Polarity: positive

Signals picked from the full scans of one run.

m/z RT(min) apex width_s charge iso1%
301.065 4.94 6.5e1 3 - -
433.063 4.94 4.9e1 3 - -
225.073 4.96 4.6e1 3 - -
567.149 4.97 6.9e1 5 - -
581.136 4.97 3.9e1 3 1 41
495.120 4.98 4.3e1 3 - -
182.186 4.98 3.7e1 3 - -
141.957 4.98 3.5e1 17 - -
325.101 4.98 2.0e1 4 - -
517.120 4.98 1.8e1 4 - -
157.999 4.99 1.4e1 6 - -
700.175 5.00 4.0e1 3 - -
690.205 5.00 2.0e1 2 - -
594.250 5.01 6.4e1 3 - -
624.257 5.01 3.6e1 9 - -
510.218 5.02 6.2e1 3 - -
515.175 5.02 4.9e1 5 - -
189.086 5.02 4.4e1 4 - -
111.978 5.02 1.8e1 8 - -
128.948 5.03 5.6e1 21 - -
701.158 5.04 3.2e1 4 - -
738.106 5.04 3.2e1 3 - -
662.152 5.04 1.7e1 3 - -
237.107 5.04 1.7e1 4 - -
1330.244 5.04 1.4e1 2 - -
655.175 5.05 7.2e1 5 - -
186.950 5.07 3.2e1 8 - -
509.114 5.09 8.0e1 4 - -
447.173 5.11 6.5e1 3 - -
594.250 5.12 3.9e1 5 - -
401.151 5.13 1.4e1 6 - -
358.260 5.14 2.6e1 4 - -
839.038 5.15 1.6e1 6 - -
802.197 5.16 8.1e1 5 - -
787.187 5.16 5.5e1 4 - -
110.013 5.16 1.6e1 10 - -
112.953 5.17 1.4e1 5 - -
588.317 5.18 2.0e1 5 - -
793.165 5.18 1.8e1 4 - -
799.157 5.18 7.6e1 4 1 61
130.964 5.18 4.6e1 16 - -
112.012 5.18 1.7e1 22 - -
111.016 5.19 4.4e1 22 - -
336.177 5.19 3.2e1 4 - -
655.165 5.21 3.8e1 6 - -
550.237 5.21 2.3e1 4 - -
209.147 5.23 5.8e1 3 - -
357.127 5.23 3.9e1 3 - -
409.160 5.23 2.8e1 5 - -
191.141 5.23 2.5e1 3 - -
341.129 5.23 2.2e1 5 - -
123.041 5.23 3.6e1 3 - -
778.247 5.23 1.9e1 3 - -
105.032 5.24 3.6e1 2 - -
891.178 5.25 5.9e1 4 - -
761.257 5.25 2.1e1 3 - -
891.153 5.26 4.7e1 3 - -
1351.290 5.28 6.1e1 2 1 82
858.175 5.28 2.3e1 5 - -
401.152 5.29 3.4e1 6 - -
515.103 5.29 2.6e1 6 - -
522.236 5.29 5.2e1 4 - -
590.052 5.29 3.1e1 6 - -
773.202 5.29 2.1e1 3 - -
330.061 5.29 1.7e1 5 - -
989.252 5.30 5.5e1 5 - -
1530.277 5.30 4.8e1 3 - -
757.174 5.30 3.8e1 5 - -
525.111 5.31 4.9e1 5 1 21
1008.195 5.31 3.8e1 5 - -
469.027 5.31 3.7e1 4 - -
984.228 5.31 2.2e1 3 - -
955.214 5.32 7.7e1 3 - -
1007.207 5.32 6.9e1 5 - -
592.041 5.32 6.0e1 6 - -
999.216 5.33 6.2e1 5 - -
565.145 5.33 2.3e1 8 - -
466.108 5.33 1.5e1 3 - -
211.090 5.34 1.8e1 4 - -
763.362 5.34 1.6e1 4 - -
191.142 5.35 5.1e1 4 - -
141.958 5.35 3.5e1 7 - -
351.063 5.36 5.9e1 4 - -
195.134 5.36 5.1e1 4 - -
133.097 5.36 4.9e1 4 - -
799.131 5.36 2.1e1 5 - -
416.257 5.37 3.6e1 3 - -
137.092 5.37 2.3e1 4 - -
993.258 5.38 2.0e1 5 - -
409.149 5.38 1.8e1 2 - -
741.198 5.40 2.2e1 3 - -
867.226 5.41 2.0e1 3 - -
837.238 5.41 1.6e1 5 - -
449.098 5.43 2.6e1 4 - -
465.215 5.45 1.7e1 3 - -
186.950 5.46 3.3e1 5 - -
491.107 5.47 5.5e1 4 - -
741.184 5.47 3.1e1 7 - -
685.156 5.47 1.5e1 3 - -
128.948 5.49 5.3e1 20 - -
392.252 5.50 1.7e1 5 - -
773.233 5.51 4.4e1 4 - -
771.205 5.52 5.4e1 6 - -
963.242 5.52 3.0e1 4 - -
171.993 5.52 1.7e1 7 - -
546.054 5.52 1.5e1 4 - -
565.155 5.52 1.4e1 9 - -
711.168 5.53 5.6e1 3 - -
692.197 5.53 3.5e1 4 - -
641.168 5.53 2.5e1 5 - -
1181.294 5.53 1.7e1 3 - -
671.178 5.55 4.8e1 5 - -
186.956 5.55 4.1e1 3 - -
771.188 5.55 3.6e1 3 - -
492.106 5.55 1.9e1 3 - -
835.242 5.56 4.4e1 6 - -
128.950 5.57 4.9e1 4 - -
141.958 5.58 3.6e1 5 - -
801.216 5.59 7.3e1 3 - -
595.294 5.60 1.8e1 5 - -
741.195 5.61 3.5e1 4 - -
431.155 5.61 1.8e1 3 - -
401.151 5.62 2.1e1 5 - -
787.257 5.62 1.8e1 5 - -
110.016 5.62 1.5e1 9 - -
115.964 5.65 2.4e1 5 - -
468.225 5.66 3.0e1 2 - -
890.550 5.66 1.5e1 4 - -
145.926 5.66 1.4e1 8 - -
720.203 5.67 5.8e1 3 - -
491.092 5.67 1.9e1 6 - -
209.075 5.67 1.5e1 3 - -
599.299 5.68 3.5e1 4 - -
128.948 5.69 5.8e1 15 - -
551.123 5.69 2.9e1 4 - -
113.961 5.71 5.6e1 21 - -
711.172 5.71 4.3e1 6 - -
589.128 5.71 2.2e1 4 - -
773.244 5.72 7.3e1 4 - -
141.953 5.72 4.3e1 12 - -
671.174 5.73 2.1e1 5 - -
788.106 5.73 1.9e1 6 - -
491.111 5.74 1.5e1 3 - -
213.144 5.76 6.2e1 5 - -
332.080 5.78 2.2e1 4 - -
330.067 5.78 3.3e1 5 - -
130.963 5.81 5.6e1 36 - -
141.957 5.85 4.0e1 11 - -
219.100 5.85 3.2e1 4 - -
468.214 5.85 2.1e1 4 - -
1544.038 5.85 1.7e1 4 - -
775.190 5.89 3.5e1 5 - -
139.035 5.90 7.1e1 5 - -
329.971 5.90 5.0e1 4 - -
121.025 5.90 4.1e1 4 - -
827.272 5.90 2.5e1 3 - -
115.960 5.93 1.9e1 11 - -
358.139 5.94 3.5e1 3 - -
527.141 5.94 2.9e1 3 - -
983.085 5.94 2.4e1 6 - -
111.981 5.94 1.8e1 6 - -
831.222 5.94 1.6e1 4 - -
341.136 5.94 2.5e1 4 - -
340.122 5.94 1.5e1 4 - -
1137.198 5.95 2.6e1 4 - -
717.181 5.95 2.5e1 3 - -
112.955 5.96 1.7e1 8 - -
717.192 5.97 2.3e1 5 - -
1027.280 5.97 1.4e1 4 - -
687.170 5.98 4.0e1 5 - -
741.200 5.98 1.5e1 3 - -
158.000 5.99 1.4e1 4 - -
128.948 6.00 5.6e1 6 - -
186.954 6.00 4.0e1 15 - -
631.150 6.05 3.7e1 5 - -
776.190 6.05 2.8e1 4 - -
469.104 6.05 5.1e1 5 - -
141.955 6.05 3.4e1 4 - -
171.988 6.05 1.4e1 3 - -
700.181 6.06 4.8e1 5 - -
353.077 6.06 4.2e1 7 - -
111.981 6.07 2.3e1 11 - -
169.972 6.07 1.5e1 3 - -
775.190 6.09 6.7e1 5 - -
660.183 6.09 4.5e1 5 - -
331.071 6.10 4.1e1 7 - -
331.078 6.11 3.7e1 5 - -
711.173 6.11 2.7e1 4 1 64
527.151 6.11 2.4e1 7 - -
207.059 6.11 2.0e1 3 - -
527.141 6.12 3.0e1 4 - -
141.957 6.12 3.0e1 6 - -
629.121 6.13 5.6e1 3 - -
112.954 6.16 1.8e1 4 - -
112.013 6.17 3.4e1 27 - -
115.960 6.17 1.9e1 4 - -
797.246 6.18 1.6e1 4 - -
115.965 6.19 1.8e1 18 - -
171.988 6.22 1.4e1 5 - -
159.962 6.23 1.5e1 4 - -
